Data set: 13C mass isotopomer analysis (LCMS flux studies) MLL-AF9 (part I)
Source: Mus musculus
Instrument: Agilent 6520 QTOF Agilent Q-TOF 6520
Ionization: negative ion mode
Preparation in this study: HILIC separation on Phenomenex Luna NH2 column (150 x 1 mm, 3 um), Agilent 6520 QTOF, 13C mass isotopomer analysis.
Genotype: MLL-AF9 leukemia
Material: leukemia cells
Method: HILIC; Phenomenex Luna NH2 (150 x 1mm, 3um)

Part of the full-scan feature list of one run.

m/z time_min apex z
330.078 13.70 1.5e3 -
503.269 13.70 1.5e3 -
445.131 13.70 1.2e3 -
195.032 13.71 2.2e3 -
260.122 13.71 1.4e3 -
619.235 13.71 1.3e3 -
249.033 13.73 4.9e3 -
332.915 13.73 1.7e3 -
466.136 13.73 1.3e3 -
873.438 13.73 1.3e3 2
259.920 13.75 2.3e3 -
336.897 13.75 2.2e3 -
489.269 13.75 1.3e3 -
580.257 13.76 2.9e3 -
234.920 13.76 2.6e3 -
260.919 13.76 1.6e3 -
288.908 13.78 2.5e3 -
406.156 13.78 1.4e3 -
209.933 13.78 1.3e3 -
429.056 13.80 4.0e3 -
160.841 13.80 2.1e3 -
214.913 13.80 1.3e3 -
286.910 13.81 4.7e3 -
330.918 13.81 3.6e3 -
435.251 13.81 3.2e3 1
197.806 13.81 2.3e3 -
331.106 13.81 2.2e3 -
276.931 13.81 1.6e3 -
371.241 13.83 1.8e3 -
722.507 13.83 1.3e3 -
257.924 13.85 2.7e3 -
468.273 13.85 1.8e3 -
248.042 13.85 1.2e3 -
233.923 13.86 2.4e3 -
670.222 13.86 2.3e3 -
469.289 13.86 2.1e3 -
330.080 13.86 1.3e3 -
271.155 13.88 2.6e3 -
488.242 13.88 1.2e3 -
487.214 13.90 3.3e3 -
